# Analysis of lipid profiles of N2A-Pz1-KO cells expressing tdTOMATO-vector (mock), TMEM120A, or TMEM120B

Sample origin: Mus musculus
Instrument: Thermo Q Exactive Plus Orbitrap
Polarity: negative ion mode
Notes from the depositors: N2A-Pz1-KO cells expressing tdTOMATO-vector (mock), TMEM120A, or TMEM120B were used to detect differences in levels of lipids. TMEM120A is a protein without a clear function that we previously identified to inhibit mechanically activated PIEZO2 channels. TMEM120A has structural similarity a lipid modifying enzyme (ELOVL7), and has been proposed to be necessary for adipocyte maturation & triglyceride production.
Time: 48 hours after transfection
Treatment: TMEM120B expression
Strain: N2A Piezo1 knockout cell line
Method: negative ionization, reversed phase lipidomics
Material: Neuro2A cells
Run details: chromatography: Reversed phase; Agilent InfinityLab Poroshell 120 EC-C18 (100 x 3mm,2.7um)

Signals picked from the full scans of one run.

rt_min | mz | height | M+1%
14.86 | 694.6370 | 1.3e6 | -
14.87 | 1055.6350 | 3.8e6 | 57
14.87 | 1071.6322 | 1.2e6 | -
14.87 | 955.6435 | 1.1e6 | 51
14.87 | 1059.6127 | 4.4e5 | -
14.88 | 657.5232 | 4.7e5 | -
14.88 | 695.6406 | 6.8e5 | 23
14.88 | 521.5300 | 4.4e5 | 40
14.89 | 1058.6095 | 8.0e5 | -
14.90 | 862.6945 | 8.7e5 | 54
14.90 | 1072.6355 | 6.1e5 | 31
14.90 | 1057.6414 | 6.1e5 | 23
14.91 | 888.7093 | 1.0e6 | -
14.91 | 786.6406 | 1.0e6 | 52
14.94 | 707.5846 | 3.7e6 | 52
14.94 | 594.5830 | 2.2e6 | 36
14.94 | 535.5455 | 1.0e6 | -
14.94 | 626.6193 | 4.2e5 | -
14.94 | 889.7127 | 5.8e5 | -
14.94 | 624.5943 | 4.5e5 | 49
14.94 | 609.5945 | 4.5e5 | 45
14.94 | 599.5650 | 4.5e5 | -
14.95 | 626.5841 | 1.2e6 | 44
14.96 | 623.6099 | 2.6e7 | 42
14.97 | 287.9942 | 7.5e5 | -
14.99 | 684.6083 | 1.3e6 | 45
14.99 | 904.7043 | 1.0e6 | 52
14.99 | 828.6504 | 9.5e5 | 58
14.99 | 685.6267 | 6.4e5 | -
15.00 | 708.6522 | 1.3e7 | 51
15.00 | 711.6266 | 2.2e6 | 52
15.00 | 770.6695 | 6.9e5 | 58
15.01 | 930.7191 | 3.0e6 | 61
15.02 | 713.4952 | 4.1e5 | -
15.03 | 956.7370 | 6.8e5 | -
15.03 | 932.7300 | 5.5e5 | -
15.06 | 683.5850 | 9.5e5 | 50
15.07 | 957.7403 | 4.1e5 | -
15.10 | 709.6003 | 1.4e6 | 47
15.11 | 477.4676 | 4.7e6 | 37
15.11 | 451.4520 | 6.0e5 | 31
15.15 | 503.4832 | 5.6e5 | -
15.19 | 577.5930 | 7.1e5 | 42
15.21 | 736.6835 | 4.0e5 | 59
15.23 | 735.6123 | 7.8e5 | -
15.27 | 795.6321 | 1.2e6 | 62
15.28 | 958.7527 | 1.1e6 | 60
15.28 | 736.6152 | 4.5e5 | -
15.33 | 711.6154 | 6.1e5 | 45
15.36 | 737.6310 | 9.8e5 | 55
15.36 | 763.6484 | 4.4e5 | 51
15.38 | 505.4988 | 5.5e6 | 39
15.41 | 650.6457 | 5.6e5 | 43
15.41 | 531.5143 | 4.0e5 | -
15.47 | 619.6403 | 4.5e5 | 53
15.54 | 986.7835 | 4.4e5 | 67
15.57 | 739.6466 | 1.1e6 | 46
15.58 | 766.6674 | 5.2e5 | 24
15.61 | 765.6640 | 9.2e5 | -
15.66 | 533.5299 | 1.1e6 | 42
15.80 | 767.6798 | 5.4e5 | 52
16.20 | 265.0482 | 6.0e5 | -
17.50 | 206.0070 | 2.0e6 | -
17.51 | 242.1763 | 3.9e5 | -
17.52 | 343.0876 | 5.8e5 | 15
17.53 | 265.0482 | 1.3e6 | 16
17.57 | 288.0306 | 4.2e5 | -
18.94 | 204.0359 | 5.1e5 | -
19.35 | 337.2360 | 6.2e5 | -
19.54 | 365.2672 | 5.5e5 | -
20.06 | 203.0326 | 4.6e6 | -
21.39 | 285.0356 | 1.1e6 | 12
22.03 | 367.0386 | 6.9e5 | -
22.12 | 449.0417 | 4.7e5 | 17
22.18 | 362.9816 | 4.0e5 | -
22.22 | 455.0135 | 8.8e5 | 14
22.22 | 619.0200 | 5.5e5 | 18
22.22 | 797.0437 | 4.6e5 | -
22.22 | 701.0241 | 4.4e5 | 19
22.23 | 305.0230 | 1.2e7 | 9
22.23 | 223.0200 | 8.5e6 | 7
22.23 | 387.0261 | 7.7e6 | 12
22.23 | 551.0318 | 2.8e6 | 17
22.23 | 633.0355 | 1.7e6 | 19
22.23 | 373.0104 | 1.2e6 | 12
22.23 | 291.0074 | 1.2e6 | 9
22.23 | 715.0395 | 1.2e6 | 20
22.23 | 537.0163 | 7.9e5 | 17
22.24 | 469.0292 | 4.5e6 | 15
22.25 | 485.0030 | 5.5e5 | 14
22.26 | 403.0000 | 7.7e5 | 12
22.27 | 283.0286 | 8.4e5 | 5
22.27 | 320.9969 | 8.1e5 | 9
22.27 | 365.0316 | 4.8e5 | 12
22.27 | 567.0063 | 4.5e5 | 15
